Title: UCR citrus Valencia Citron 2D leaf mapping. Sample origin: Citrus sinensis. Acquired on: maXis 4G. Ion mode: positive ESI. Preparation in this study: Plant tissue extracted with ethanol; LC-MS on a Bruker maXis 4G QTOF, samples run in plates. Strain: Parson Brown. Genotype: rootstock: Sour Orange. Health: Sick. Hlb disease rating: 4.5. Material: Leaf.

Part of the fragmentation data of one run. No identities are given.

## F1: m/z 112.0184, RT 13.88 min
**s >20%** 88.005 97.010 98.008 106.015 107.011 110.011
**m 5-20%** 79.000 88.990 94.062 101.009 109.018 110.149

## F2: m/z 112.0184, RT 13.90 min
**s >20%** 88.005 97.009 98.008 98.935 99.006 106.017 107.013 109.021
**m 5-20%** 87.987 89.999 96.874 97.040 100.015 110.018

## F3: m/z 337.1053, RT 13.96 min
**s >20%** 337.107
**m 5-20%** 132.985 158.963 184.888 190.899 204.063 206.902 229.052 245.979 278.087 290.886 296.326 318.117 335.211

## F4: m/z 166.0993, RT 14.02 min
**s >20%** 124.086 166.098
**m 5-20%** 83.059 107.050 119.966 121.969 122.069 123.095 125.100 138.103 148.088 155.890
**w <5%** 125.081

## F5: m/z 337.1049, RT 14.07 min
**s >20%** 337.105
**m 5-20%** 82.944 170.888 214.098 249.179 266.141 267.988 277.181 298.890 334.973

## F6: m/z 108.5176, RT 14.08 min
**s >20%** 98.949

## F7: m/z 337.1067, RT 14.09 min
**s >20%** 90.976 121.058 134.984 184.881 189.869 190.898 202.923 216.922 223.100 260.125 293.114 294.219 298.984 335.308

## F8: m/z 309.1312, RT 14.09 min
**s >20%** 82.946 140.899 309.133
**m 5-20%** 80.946 90.977 97.101 107.967 140.072 158.959 172.979 227.973 251.894 272.125 307.170

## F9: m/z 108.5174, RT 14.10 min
**s >20%** 98.513

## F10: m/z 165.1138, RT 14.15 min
**s >20%** 125.079 165.116
**m 5-20%** 83.058 84.038 96.080 110.072 117.058 123.066 124.033 124.082 124.100 147.092 148.084 149.072

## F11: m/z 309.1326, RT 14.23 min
**s >20%** 82.943 309.132
**m 5-20%** 80.946 90.970 98.097 140.905 168.931 174.935 242.854 249.251 256.912 261.980 268.300 270.166

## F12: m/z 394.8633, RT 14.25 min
**s >20%** 80.949 90.978 158.964 226.951 393.205
**m 5-20%** 140.900 159.965 177.017 208.914 228.881 309.169 330.956 379.318 393.114

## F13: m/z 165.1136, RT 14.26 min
**s >20%** 124.085 125.089 132.066 149.089 150.101
**m 5-20%** 83.057 96.924 96.974 107.063 108.042 123.082 125.070 147.099 148.088

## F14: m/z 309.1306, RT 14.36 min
**s >20%** 80.947 309.130
**m 5-20%** 90.977 150.068 158.962 172.082 172.977 192.079 197.019 240.965 248.190 258.904 307.153 307.198

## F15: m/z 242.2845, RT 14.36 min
**s >20%** 242.282
**m 5-20%** 86.109 90.981 108.990 133.873 158.964 162.904 174.092 199.127 201.926 203.001 223.187 228.901
**w <5%** 199.227

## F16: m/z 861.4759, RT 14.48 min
**s >20%** 861.479
**m 5-20%** 329.029 583.253 605.237
**w <5%** 301.221 323.198 330.035 443.954 481.330 584.248 585.266 606.239 795.581 859.452

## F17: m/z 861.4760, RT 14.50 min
**s >20%** 861.477
**m 5-20%** 329.029 583.251 605.234
**w <5%** 218.923 226.949 270.985 288.996 301.211 323.182 584.260 606.237 639.487 858.459

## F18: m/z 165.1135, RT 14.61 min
**s >20%** 165.115
**m 5-20%** 83.057 97.076 123.089 124.090 124.134 125.082 147.089 148.085
**w <5%** 85.050 142.970 148.114 149.084

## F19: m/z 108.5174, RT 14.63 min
**s >20%** 78.998 97.010 98.015 106.014

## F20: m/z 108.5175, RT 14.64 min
**s >20%** 98.014 107.017
**m 5-20%** 87.011 88.004 89.001 97.011 98.952 106.013

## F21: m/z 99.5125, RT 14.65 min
**s >20%** 88.004 97.010 98.007
**m 5-20%** 78.999 89.002
**w <5%** 74.937 87.900 87.925 89.950 91.006 92.948 96.010

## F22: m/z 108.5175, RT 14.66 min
**s >20%** 87.004 96.009 98.013
**m 5-20%** 82.015 86.008 86.027 92.953 95.009 95.989 97.010
**w <5%** 77.997 89.013 99.013 107.005

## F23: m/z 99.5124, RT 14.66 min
**s >20%** 88.004 97.010
**m 5-20%** 87.004 89.002 90.947 96.010 98.008
**w <5%** 74.935 77.998 78.998 83.998 92.948 95.865 96.970

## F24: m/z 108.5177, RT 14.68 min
**s >20%** 87.003 96.010 98.013 105.014
**m 5-20%** 77.999 86.008 95.012 97.012 99.015 99.947
**w <5%** 97.959 98.048 100.023 106.012

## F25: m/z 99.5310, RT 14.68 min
**s >20%** 87.005 88.005 96.008 97.010
**m 5-20%** 89.004 98.006
**w <5%** 78.997 79.018 86.963 88.871 90.946 95.993

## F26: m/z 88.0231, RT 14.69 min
**s >20%** 77.999 86.504

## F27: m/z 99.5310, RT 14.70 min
**s >20%** 87.004 88.025 96.009 97.009 97.028
**m 5-20%** 88.004 90.948 98.010
**w <5%** 77.999 79.016 89.002 90.009 93.951 95.939

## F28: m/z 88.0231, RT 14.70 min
**s >20%** 74.999 78.001 85.010 86.042

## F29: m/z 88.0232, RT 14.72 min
**s >20%** 77.998 86.009 86.504

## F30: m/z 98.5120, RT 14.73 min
**s >20%** 87.004 96.009
**m 5-20%** 86.007 88.004 90.949 95.013 97.009
**w <5%** 88.951

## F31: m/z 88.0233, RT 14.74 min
**s >20%** 79.015 85.987 86.003 86.044 86.063

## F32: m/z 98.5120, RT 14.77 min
**s >20%** 87.004 96.009
**m 5-20%** 77.999 90.948 95.011
**w <5%** 78.921 79.020 86.006 87.044 88.005 88.023 97.011

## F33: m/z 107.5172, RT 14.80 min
**s >20%** 86.005 87.007 87.041 88.952 96.010 97.988 104.015 104.035
**m 5-20%** 74.941 97.007

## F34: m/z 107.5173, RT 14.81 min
**s >20%** 86.005 95.012 95.031
**m 5-20%** 78.997 93.020

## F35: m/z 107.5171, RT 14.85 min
**s >20%** 86.008 86.053 87.030 93.021 95.012 96.010
**m 5-20%** 97.008

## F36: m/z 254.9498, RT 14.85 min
**s >20%** 203.939 213.922 214.925 231.905 231.935 236.943 254.950
**m 5-20%** 98.103 139.989 199.125 230.915 234.948 236.855 243.070

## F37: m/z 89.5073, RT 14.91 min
**s >20%** 87.004
**m 5-20%** 86.006
**w <5%** 77.998 87.102 88.007

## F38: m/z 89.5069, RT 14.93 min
**s >20%** 87.004
**w <5%** 77.998 86.007

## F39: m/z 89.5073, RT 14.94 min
**s >20%** 87.004
**m 5-20%** 86.007
**w <5%** 77.997 87.051 87.077 87.116

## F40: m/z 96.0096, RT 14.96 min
**s >20%** 87.004 96.009
**m 5-20%** 78.001 83.011 86.005 91.933
**w <5%** 90.947

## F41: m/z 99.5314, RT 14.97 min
**s >20%** 87.004 96.009
**m 5-20%** 88.022 90.947 97.010
**w <5%** 81.044 82.996 86.010 88.004 89.002 90.000 95.031 96.125 98.014

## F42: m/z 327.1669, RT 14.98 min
**s >20%** 178.930 183.088 198.907 213.059 227.069 241.055 243.896 263.858 263.909 264.863 271.095 281.912 285.115 286.110

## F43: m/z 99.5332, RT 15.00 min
**s >20%** 87.005 96.009
**m 5-20%** 77.998 88.005 90.948 95.012
**w <5%** 81.934 86.007 86.981 95.984 96.064 97.011 97.955 98.012

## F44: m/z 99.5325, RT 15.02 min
**s >20%** 87.005 96.010
**m 5-20%** 78.000 90.948 97.009 98.009
**w <5%** 79.016 79.998 86.005 88.006 88.024 88.951 89.006 90.934

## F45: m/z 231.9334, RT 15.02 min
**s >20%** 168.925 186.935 226.959 230.089
**m 5-20%** 91.045 121.970 129.070 165.938 166.072 170.067 191.938 199.156 211.935 219.945

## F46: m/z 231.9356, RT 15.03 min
**s >20%** 230.092
**m 5-20%** 97.063 119.050 145.059 170.041 186.066 198.907 204.952 208.944 209.953 213.926 224.965 226.954 231.933
